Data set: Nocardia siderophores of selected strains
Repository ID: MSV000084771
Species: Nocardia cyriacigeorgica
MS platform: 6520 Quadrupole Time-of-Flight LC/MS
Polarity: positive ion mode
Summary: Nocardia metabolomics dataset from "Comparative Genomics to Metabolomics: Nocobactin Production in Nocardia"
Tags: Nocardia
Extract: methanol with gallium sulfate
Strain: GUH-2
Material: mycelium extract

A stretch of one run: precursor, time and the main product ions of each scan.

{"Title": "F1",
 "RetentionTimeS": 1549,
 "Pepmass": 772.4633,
 "peak_mz": [128.071,145.097,171.076,221.227,231.211,249.221,334.140,339.264,348.119,352.150,362.134,363.138,375.301,380.145,381.148,382.150,387.051,388.054,393.311,394.314,395.319,411.322,415.046,433.056,434.059,628.359,629.362,728.422],
 "relInt": [9,30,7,2,2,7,11,2,2,6,20,4,2,100,21,4,13,3,53,14,3,3,5,36,8,7,3,2]}

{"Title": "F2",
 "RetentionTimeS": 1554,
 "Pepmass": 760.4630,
 "peak_mz": [128.071,145.097,146.100,171.076,207.077,219.211,237.221,238.225,334.140,335.143,336.290,352.150,353.154,362.134,363.138,363.300,380.145,380.371,381.148,381.311,382.150,382.314,383.317,399.322,616.359,617.362,633.385,732.454],
 "relInt": [9,28,2,9,2,1,12,2,10,2,1,6,1,20,4,3,100,2,21,60,3,16,2,3,7,3,2,1]}

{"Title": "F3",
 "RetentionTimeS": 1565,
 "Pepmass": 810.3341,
 "peak_mz": [145.097,171.076,365.280,366.283,400.042,401.045,402.041,403.044,428.036,429.040,430.036,431.039,446.047,446.292,447.050,448.046,449.049,450.052,782.324,783.327,784.324,785.326],
 "relInt": [5,2,13,3,27,5,18,3,15,3,11,2,100,2,20,68,13,2,4,2,3,1]}

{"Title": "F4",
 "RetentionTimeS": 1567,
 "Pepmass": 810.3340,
 "peak_mz": [145.097,171.076,365.280,366.283,400.041,401.045,402.041,403.044,428.036,429.040,430.036,431.039,446.047,446.292,447.050,448.046,449.049,450.051,782.324,783.327,784.324,785.327],
 "relInt": [5,2,13,3,29,6,19,3,16,3,11,2,100,2,20,68,13,2,4,2,3,1]}

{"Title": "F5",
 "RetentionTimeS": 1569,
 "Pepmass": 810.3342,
 "peak_mz": [145.097,171.077,365.280,366.283,400.042,401.045,402.041,403.044,428.036,429.040,430.036,431.039,433.056,446.047,446.293,447.050,448.046,449.049,450.052,782.324,783.327,784.324,785.327],
 "relInt": [6,2,14,3,30,6,20,3,17,3,12,2,1,100,2,20,68,13,2,4,2,3,1]}

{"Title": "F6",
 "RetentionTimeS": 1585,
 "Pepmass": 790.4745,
 "peak_mz": [127.087,128.071,145.097,146.100,171.077,201.124,233.227,251.237,252.241,332.124,333.127,350.135,350.305,360.119,361.122,377.316,378.129,378.321,379.133,380.138,395.327,396.330,397.333,413.337,414.341,772.449],
 "relInt": [1,2,40,3,10,1,1,15,3,6,1,5,2,13,3,4,35,1,7,1,100,27,4,17,5,1]}

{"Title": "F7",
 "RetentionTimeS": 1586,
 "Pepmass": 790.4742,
 "peak_mz": [127.087,128.071,145.097,146.100,171.077,201.124,233.227,251.237,252.241,332.124,333.127,350.135,350.305,360.119,361.122,377.316,378.129,378.321,379.133,380.136,395.326,395.751,396.330,397.333,413.337,414.341,772.448],
 "relInt": [1,2,40,3,10,1,1,15,3,6,1,5,2,13,3,4,35,1,7,1,100,1,27,4,17,5,2]}

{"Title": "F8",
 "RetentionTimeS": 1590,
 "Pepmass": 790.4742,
 "peak_mz": [127.087,128.071,145.097,146.100,171.077,201.124,233.227,251.237,252.241,332.124,333.127,350.135,350.305,360.119,361.122,377.316,378.129,378.321,379.133,380.137,395.327,396.330,397.333,413.337,414.341,772.448],
 "relInt": [1,2,41,3,10,1,1,15,3,6,1,5,2,13,3,4,36,1,7,1,100,27,4,17,4,1]}

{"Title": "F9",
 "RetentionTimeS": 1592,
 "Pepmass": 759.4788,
 "peak_mz": [145.097,171.076,207.076,251.237,302.113,304.129,305.132,322.139,323.143,330.108,347.135,348.119,349.122,365.145,366.148,377.316,380.145,395.326,396.330,397.333,413.337,598.348,615.375,716.458,717.461,742.438,743.441,744.444],
 "relInt": [41,15,5,17,4,94,17,29,5,11,24,89,17,72,14,7,12,100,27,4,7,6,4,14,6,49,23,6]}

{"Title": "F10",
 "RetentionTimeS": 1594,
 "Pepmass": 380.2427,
 "peak_mz": [127.087,128.071,145.097,146.100,162.055,171.076,178.050,189.066,207.077,208.061,233.056,233.226,251.237,252.240,268.263,274.119,302.113,304.129,305.113,305.132,322.140,323.143,348.119,348.334,349.122,350.124,365.145,366.148],
 "relInt": [2,4,32,2,6,14,4,4,3,3,2,1,9,2,1,1,3,15,2,3,16,3,100,2,20,3,19,4]}

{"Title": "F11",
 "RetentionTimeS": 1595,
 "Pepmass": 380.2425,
 "peak_mz": [127.086,128.070,145.097,146.100,162.055,171.076,178.050,189.066,207.076,208.060,233.056,233.227,251.237,252.240,268.264,274.119,302.113,304.129,305.113,305.132,322.140,323.143,348.119,348.335,349.122,350.124,365.145,366.148],
 "relInt": [2,4,33,2,6,15,4,3,3,3,2,1,10,2,2,1,4,15,2,3,16,3,100,2,20,3,19,4]}

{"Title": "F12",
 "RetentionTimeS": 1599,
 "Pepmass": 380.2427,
 "peak_mz": [127.087,128.071,135.117,145.097,146.100,162.055,171.076,178.050,189.066,207.076,208.061,233.056,233.227,251.237,252.241,268.264,302.114,304.129,305.113,305.132,322.140,323.143,348.119,348.335,349.122,350.124,365.145,366.149],
 "relInt": [2,4,1,31,2,6,14,3,3,2,3,2,1,9,2,1,3,15,2,3,15,3,100,2,19,3,18,4]}

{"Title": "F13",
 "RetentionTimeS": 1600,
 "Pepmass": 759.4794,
 "peak_mz": [128.070,145.097,171.076,207.076,251.237,304.129,305.132,318.144,322.139,330.108,346.139,347.135,348.118,349.122,364.150,365.146,366.149,377.316,380.145,395.326,396.330,413.337,598.348,716.458,717.461,742.437,743.440,744.443],
 "relInt": [5,40,15,4,17,75,13,4,23,9,10,20,71,13,38,61,12,4,6,100,27,5,4,11,5,38,18,4]}

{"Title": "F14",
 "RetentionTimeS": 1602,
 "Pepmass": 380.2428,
 "peak_mz": [127.087,128.071,145.097,146.100,162.055,171.077,178.050,189.066,207.077,208.061,233.056,233.227,251.237,252.241,268.264,274.119,302.114,304.129,305.113,305.132,322.140,323.143,348.119,349.122,350.124,364.150,365.146,366.149],
 "relInt": [2,4,32,2,6,14,3,3,2,3,1,1,9,2,1,1,3,14,2,3,15,3,100,19,3,1,18,4]}

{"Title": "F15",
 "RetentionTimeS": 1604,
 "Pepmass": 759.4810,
 "peak_mz": [128.071,145.097,171.076,251.237,304.129,305.132,318.145,322.140,330.108,336.155,346.140,347.137,348.119,349.122,364.150,365.148,366.151,377.316,380.145,395.327,396.330,397.333,413.337,614.380,716.459,742.438,743.441,759.470],
 "relInt": [10,45,16,17,45,8,11,14,5,6,25,14,42,8,96,46,8,5,8,100,27,4,4,4,6,21,10,24]}

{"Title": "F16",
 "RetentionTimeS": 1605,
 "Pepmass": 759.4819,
 "peak_mz": [128.071,145.097,171.077,251.237,304.129,305.133,318.145,322.140,330.109,336.155,346.140,347.138,348.119,349.122,364.150,365.150,366.152,377.316,380.145,381.311,395.327,396.330,413.337,614.380,716.459,742.438,743.441,759.471],
 "relInt": [10,41,14,15,33,6,12,10,4,6,26,11,32,6,100,38,7,5,10,4,90,24,4,5,4,15,7,22]}

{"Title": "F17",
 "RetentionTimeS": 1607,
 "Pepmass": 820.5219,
 "peak_mz": [127.087,145.097,146.101,162.055,171.077,173.092,180.066,190.050,191.103,192.106,208.061,260.124,278.135,279.268,362.135,380.145,398.156,405.348,423.358,424.361,425.364,441.369,442.372,487.374,613.453,614.457,615.460,700.485],
 "relInt": [4,37,3,2,9,3,3,6,29,2,10,2,5,7,3,6,3,3,100,29,4,17,5,2,47,18,4,3]}

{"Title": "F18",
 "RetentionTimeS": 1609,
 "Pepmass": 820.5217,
 "peak_mz": [127.087,145.097,146.100,162.055,171.077,173.092,180.066,190.050,191.103,192.106,208.061,260.124,278.135,279.269,362.135,380.145,398.156,405.348,423.358,424.361,425.364,441.369,442.372,487.374,613.453,614.457,615.460,700.485],
 "relInt": [4,37,3,2,9,3,2,6,29,2,10,2,4,7,3,6,3,3,100,29,4,17,5,2,47,18,4,3]}

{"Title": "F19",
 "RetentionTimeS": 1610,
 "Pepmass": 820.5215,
 "peak_mz": [127.087,145.097,146.100,162.055,171.077,173.092,180.066,190.050,191.103,192.106,208.061,260.124,278.135,279.268,362.135,380.145,398.156,405.348,423.358,424.361,425.364,441.369,442.372,487.374,613.453,614.456,615.459,700.485],
 "relInt": [4,37,3,2,9,3,3,6,29,2,10,2,5,7,3,6,3,3,100,29,4,17,5,2,47,18,4,3]}

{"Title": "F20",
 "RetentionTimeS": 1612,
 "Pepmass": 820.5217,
 "peak_mz": [127.087,128.071,145.097,146.101,162.055,171.077,173.092,180.066,190.050,191.103,192.106,208.061,278.135,279.269,362.135,380.145,398.156,405.348,423.358,424.361,425.364,441.369,442.372,487.374,613.453,614.457,615.460,700.485],
 "relInt": [4,2,37,3,2,9,3,2,6,30,3,10,5,7,3,6,3,3,100,29,5,17,5,2,46,18,4,3]}

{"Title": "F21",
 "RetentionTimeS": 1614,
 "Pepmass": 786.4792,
 "peak_mz": [128.071,145.097,146.101,171.077,207.077,208.061,245.227,263.237,334.140,335.143,352.150,353.154,362.135,363.138,380.145,381.148,382.151,389.316,395.327,407.327,408.330,409.333,423.358,425.337,642.375,643.378,659.402,758.470],
 "relInt": [12,33,2,5,2,1,1,3,16,3,7,1,31,6,100,20,3,2,4,37,10,2,2,4,7,3,2,2]}

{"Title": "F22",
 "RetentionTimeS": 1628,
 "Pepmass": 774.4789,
 "peak_mz": [128.070,145.097,146.100,171.076,207.077,251.237,252.240,334.140,335.143,350.305,352.150,353.153,362.134,363.138,377.316,380.145,380.370,381.148,382.150,395.326,396.330,397.333,413.337,630.374,631.378,647.401,746.469],
 "relInt": [8,26,2,9,1,11,2,10,2,1,6,1,20,4,3,100,2,21,4,60,16,2,3,7,3,2,1]}

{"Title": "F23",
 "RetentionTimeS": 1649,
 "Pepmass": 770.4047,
 "peak_mz": [128.070,145.097,146.100,171.076,251.236,252.240,334.139,335.142,350.304,352.149,358.097,362.134,363.137,367.295,377.315,380.144,380.369,381.147,386.092,395.326,396.329,404.102,405.105,413.336,630.373,631.377,647.400,746.468],
 "relInt": [9,31,2,10,13,2,12,2,2,7,5,26,4,3,3,100,2,19,2,76,15,31,6,3,12,3,3,2]}

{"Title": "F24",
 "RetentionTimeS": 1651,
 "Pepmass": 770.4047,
 "peak_mz": [128.070,145.097,171.076,251.237,252.240,334.139,335.142,352.150,358.097,362.134,363.137,367.295,377.315,379.160,380.144,380.369,381.148,386.092,395.326,396.329,404.102,405.106,406.108,413.337,630.374,631.377,647.400,746.468],
 "relInt": [8,25,9,11,2,10,1,6,8,21,3,5,3,2,100,2,15,3,63,12,46,9,1,3,9,3,3,2]}

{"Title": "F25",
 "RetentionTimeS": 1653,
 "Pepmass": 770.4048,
 "peak_mz": [128.070,145.097,171.076,251.237,252.240,304.129,334.139,335.143,352.150,358.097,362.134,363.137,367.295,377.316,379.161,380.145,380.370,381.148,386.092,395.326,396.330,404.103,405.106,413.337,630.374,631.377,647.401,746.469],
 "relInt": [7,25,9,11,2,1,10,1,6,8,21,3,5,3,2,100,2,15,3,62,12,47,9,3,8,2,2,1]}

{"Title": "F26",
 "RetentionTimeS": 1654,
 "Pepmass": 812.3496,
 "peak_mz": [145.097,171.076,367.295,368.298,400.041,401.044,402.040,403.044,428.036,429.039,430.035,431.038,446.046,446.290,447.050,448.046,449.049,450.051,784.339,785.342,786.339,787.342],
 "relInt": [6,3,17,4,34,7,23,4,19,4,14,3,100,2,20,67,13,2,6,3,5,2]}

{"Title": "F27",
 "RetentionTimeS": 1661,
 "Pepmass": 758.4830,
 "peak_mz": [112.076,128.071,145.097,146.100,171.076,207.076,251.237,252.241,318.145,319.148,336.155,346.139,347.143,350.305,364.150,364.370,365.153,366.155,377.316,395.326,396.330,397.333,413.337,614.380,615.383,631.406],
 "relInt": [5,1,23,2,7,3,11,2,16,3,1,22,5,1,100,2,21,3,2,49,13,2,2,3,1,2]}

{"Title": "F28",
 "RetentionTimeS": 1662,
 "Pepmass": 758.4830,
 "peak_mz": [112.076,128.071,145.097,146.100,171.076,207.076,251.237,252.240,318.145,319.148,336.155,346.139,347.143,350.305,364.150,364.370,365.153,366.156,377.316,395.326,396.330,397.333,413.337,614.380,615.382,631.406],
 "relInt": [5,1,23,2,7,3,11,2,16,3,1,22,4,1,100,2,21,3,2,49,13,2,2,3,1,2]}

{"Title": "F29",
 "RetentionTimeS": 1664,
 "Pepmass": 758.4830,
 "peak_mz": [112.076,128.071,145.097,146.100,171.076,207.076,251.237,252.241,318.145,319.148,336.155,346.139,347.143,350.305,364.150,364.370,365.153,366.156,377.316,395.326,396.330,397.333,413.337,614.380,615.383,631.406],
 "relInt": [5,1,23,2,8,3,12,2,16,3,1,22,4,1,100,2,21,3,2,49,13,2,2,3,1,2]}

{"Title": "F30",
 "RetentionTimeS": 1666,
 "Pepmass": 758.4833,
 "peak_mz": [112.076,128.071,145.097,146.100,171.077,207.077,251.237,252.241,318.145,319.148,336.155,346.140,347.143,350.306,364.150,364.370,365.153,366.155,377.316,380.145,395.327,396.330,397.333,413.337,614.380,615.383,631.406],
 "relInt": [5,1,23,2,7,3,12,2,16,3,1,22,4,1,100,2,21,3,2,1,48,13,2,2,3,1,2]}

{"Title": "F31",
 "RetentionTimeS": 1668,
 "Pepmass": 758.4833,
 "peak_mz": [112.076,128.071,129.102,145.097,146.100,171.077,207.077,251.237,252.241,318.145,319.148,336.156,346.140,347.143,364.150,365.154,366.156,377.316,379.332,380.145,381.149,395.327,396.330,397.334,413.337,614.380,615.383,631.406],
 "relInt": [5,1,2,23,2,8,3,12,2,16,3,1,22,4,100,21,3,2,4,6,1,48,13,2,2,3,1,2]}

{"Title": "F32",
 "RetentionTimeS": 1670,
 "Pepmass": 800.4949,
 "peak_mz": [128.071,145.097,146.100,171.076,207.077,259.242,277.253,278.256,334.140,335.143,352.150,362.134,363.138,376.321,380.145,380.371,381.148,382.150,403.332,409.342,421.342,422.346,423.349,439.353,656.390,657.393,673.416,772.484],
 "relInt": [8,25,2,8,1,1,5,1,10,2,5,22,5,1,100,2,21,4,2,2,57,16,3,3,7,3,2,1]}

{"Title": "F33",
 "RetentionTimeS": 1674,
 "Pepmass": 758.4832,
 "peak_mz": [128.070,129.102,130.105,155.081,156.085,207.076,251.237,252.240,334.139,335.143,352.150,353.153,361.321,362.134,362.324,363.137,364.149,379.331,380.145,380.335,381.148,381.339,382.150,395.326,397.342,398.345,630.374,631.378],
 "relInt": [6,37,3,13,1,1,11,2,8,2,6,1,11,17,3,3,3,85,100,22,21,3,3,1,6,2,7,3]}

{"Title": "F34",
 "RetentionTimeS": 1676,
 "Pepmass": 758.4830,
 "peak_mz": [128.070,129.102,130.105,155.081,156.085,207.076,251.237,252.240,323.306,334.139,335.143,352.150,361.321,362.134,362.324,363.137,364.149,379.331,379.748,380.145,380.335,381.148,381.339,382.150,397.342,398.345,630.374,631.377],
 "relInt": [6,39,3,14,1,1,11,2,1,8,2,6,11,17,3,3,2,88,1,100,23,22,3,3,7,2,8,3]}

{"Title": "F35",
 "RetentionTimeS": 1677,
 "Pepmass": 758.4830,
 "peak_mz": [128.070,129.102,130.105,155.081,156.085,207.076,251.237,252.240,323.305,334.139,335.143,352.150,361.321,362.134,362.324,363.137,364.148,379.331,379.748,380.145,380.335,381.148,381.338,382.150,397.342,398.345,630.374,631.377],
 "relInt": [6,39,3,14,1,1,11,2,1,8,2,6,11,17,3,3,1,88,1,100,22,22,3,3,7,2,8,3]}

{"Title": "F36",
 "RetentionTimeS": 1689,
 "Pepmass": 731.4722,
 "peak_mz": [128.071,145.097,146.100,171.077,172.080,207.077,208.080,233.227,251.237,252.241,291.134,292.137,319.129,320.132,337.139,337.353,338.143,339.145,350.305,377.316,395.327,396.330,397.333,413.337,414.341,587.369,588.372,604.395],
 "relInt": [2,38,3,12,1,17,2,1,12,2,16,3,28,5,100,2,19,3,1,3,58,16,2,4,1,6,2,1]}

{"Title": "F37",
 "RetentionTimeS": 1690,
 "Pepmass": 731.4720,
 "peak_mz": [128.071,145.097,146.100,171.076,207.076,208.080,233.227,251.237,252.241,291.134,292.137,319.129,320.132,337.139,337.352,338.143,339.145,350.305,377.316,378.320,395.327,396.330,397.333,413.337,414.340,587.369,588.372,604.395],
 "relInt": [2,39,3,12,17,2,1,12,2,16,3,29,5,100,2,19,3,2,3,1,60,16,2,5,1,6,2,1]}

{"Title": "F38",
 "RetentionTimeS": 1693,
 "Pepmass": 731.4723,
 "peak_mz": [128.070,145.097,146.100,171.076,207.076,208.080,233.226,251.237,252.241,291.134,292.137,319.129,320.132,337.139,337.352,338.143,339.145,350.305,377.316,395.327,396.330,397.333,413.337,414.340,587.369,588.372,604.395],
 "relInt": [2,39,3,12,17,2,1,12,2,16,3,29,5,100,2,19,3,2,3,60,16,2,5,1,6,2,1]}

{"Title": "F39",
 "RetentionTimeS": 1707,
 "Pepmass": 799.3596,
 "peak_mz": [128.071,145.097,171.077,277.253,334.140,351.300,362.135,367.295,368.299,380.145,381.148,385.056,387.051,388.054,415.046,416.049,421.342,422.346,423.356,431.061,432.064,433.056,433.298,434.059,435.061,656.390,771.349,797.349],
 "relInt": [2,8,2,1,2,1,5,7,2,24,5,2,34,7,17,4,12,3,1,6,1,100,2,22,4,1,1,3]}

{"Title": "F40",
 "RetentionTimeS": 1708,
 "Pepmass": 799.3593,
 "peak_mz": [128.071,145.097,171.077,334.140,349.285,351.300,362.134,367.295,368.299,380.145,381.148,385.055,387.051,388.054,389.057,415.046,416.049,421.342,422.346,431.061,432.064,433.056,433.296,434.059,435.061,654.270,771.349,797.349],
 "relInt": [1,5,2,1,1,1,3,7,2,13,3,2,34,7,1,17,4,7,2,6,1,100,2,22,4,1,1,3]}

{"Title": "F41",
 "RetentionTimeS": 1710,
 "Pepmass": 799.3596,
 "peak_mz": [127.087,145.097,171.076,349.285,351.301,362.134,367.295,368.299,380.145,381.148,385.055,387.051,388.054,389.057,415.046,416.049,421.342,422.346,431.061,432.064,433.056,433.296,434.059,435.061,654.271,771.349,781.334,797.349],
 "relInt": [1,4,1,1,1,2,7,2,9,2,2,34,7,1,17,4,5,1,6,1,100,2,22,4,1,1,1,3]}

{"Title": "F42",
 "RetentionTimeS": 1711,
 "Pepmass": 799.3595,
 "peak_mz": [127.087,145.097,171.077,349.285,351.300,362.134,367.295,368.299,380.145,381.148,385.055,387.051,388.054,389.057,415.046,416.049,421.342,431.061,432.064,433.056,433.296,433.502,434.059,435.061,654.270,771.349,781.333,797.348],
 "relInt": [1,3,1,1,1,1,7,2,7,1,2,34,7,1,17,4,4,6,1,100,2,1,22,4,1,1,1,3]}

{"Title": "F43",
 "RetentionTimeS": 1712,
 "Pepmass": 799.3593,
 "peak_mz": [127.087,145.097,171.077,349.285,351.301,362.135,367.295,368.299,380.145,381.148,385.055,387.051,388.054,389.057,415.046,416.049,421.342,431.061,432.064,433.056,433.297,433.502,434.059,435.061,654.270,771.349,781.334,797.348],
 "relInt": [1,3,1,1,1,1,6,2,6,1,2,34,7,1,17,4,3,6,1,100,2,1,22,4,1,1,1,3]}

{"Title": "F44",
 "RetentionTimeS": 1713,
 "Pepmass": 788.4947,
 "peak_mz": [128.070,145.097,146.100,171.076,207.077,265.253,266.256,334.140,335.143,352.150,353.153,362.134,363.138,364.321,380.145,380.370,381.148,382.150,391.332,409.342,410.346,411.349,427.353,644.390,645.393,661.417,662.415,760.485],
 "relInt": [8,24,2,8,1,11,2,10,2,6,1,22,5,1,100,2,21,4,2,59,16,3,3,7,3,2,1,1]}

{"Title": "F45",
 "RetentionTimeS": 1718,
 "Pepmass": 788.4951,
 "peak_mz": [128.071,145.097,146.100,171.077,207.077,265.253,266.256,334.140,335.143,352.150,353.153,362.135,363.138,364.321,380.145,380.371,381.148,382.151,391.332,409.342,410.346,411.349,427.353,644.390,645.394,661.417,760.485],
 "relInt": [8,24,2,8,1,11,2,10,2,6,1,22,4,1,100,2,21,4,2,59,16,2,3,7,3,2,1]}

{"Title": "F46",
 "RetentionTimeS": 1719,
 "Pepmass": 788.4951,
 "peak_mz": [128.071,145.097,146.101,171.077,207.077,265.253,266.256,334.140,335.143,352.150,353.154,362.135,363.138,364.321,380.145,380.372,381.148,382.151,391.332,409.342,410.346,411.349,427.353,644.391,645.394,661.417,760.485],
 "relInt": [8,24,2,8,1,10,2,10,2,6,1,22,5,1,100,2,21,3,2,58,16,2,3,7,3,2,1]}

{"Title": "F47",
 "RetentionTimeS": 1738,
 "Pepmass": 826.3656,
 "peak_mz": [145.097,171.076,380.145,381.311,382.314,400.041,401.045,402.041,403.044,428.036,429.039,430.036,431.039,446.047,447.050,448.046,449.049,450.051,798.355,799.358,800.355,801.358],
 "relInt": [6,2,1,15,4,39,7,26,5,24,5,17,3,100,20,68,13,2,5,2,4,2]}

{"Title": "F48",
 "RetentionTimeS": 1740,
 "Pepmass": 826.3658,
 "peak_mz": [145.097,171.077,380.145,381.311,382.314,400.041,401.045,402.041,403.044,428.036,429.040,430.036,431.039,446.047,447.050,448.046,449.049,450.051,798.355,799.358,800.355,801.357],
 "relInt": [6,3,1,16,4,37,7,25,4,23,4,16,3,100,20,68,13,2,5,2,4,2]}

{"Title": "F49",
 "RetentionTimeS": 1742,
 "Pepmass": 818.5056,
 "peak_mz": [127.087,128.071,145.097,146.100,171.077,201.124,279.268,280.272,332.124,333.127,350.135,360.119,361.122,378.129,378.337,379.133,380.143,400.042,405.347,406.352,423.358,424.361,425.364,428.037,441.369,442.372,446.047,800.480],
 "relInt": [1,2,37,3,10,1,15,3,5,1,5,14,3,37,2,8,3,2,3,1,100,29,4,1,18,5,7,2]}

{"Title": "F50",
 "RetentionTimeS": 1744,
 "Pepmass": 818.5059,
 "peak_mz": [127.087,128.071,145.097,146.100,171.076,201.124,279.268,280.272,332.124,333.127,350.135,360.119,361.122,378.129,378.337,379.133,380.143,400.042,405.347,406.351,423.358,424.361,425.364,440.373,441.368,442.372,446.047,800.479],
 "relInt": [1,2,37,3,10,1,15,3,6,1,5,14,3,37,2,8,3,1,3,1,100,29,4,1,18,5,4,2]}

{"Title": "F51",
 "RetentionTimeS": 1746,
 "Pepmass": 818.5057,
 "peak_mz": [127.087,128.071,145.097,146.100,171.077,201.124,279.268,280.272,332.124,333.127,350.135,360.119,361.122,378.129,378.337,379.133,380.143,400.042,405.347,406.351,423.358,424.361,425.364,440.373,441.368,442.372,446.047,800.479],
 "relInt": [1,2,38,3,10,1,15,3,5,1,5,14,3,37,2,8,3,1,3,1,100,29,4,1,18,5,3,2]}
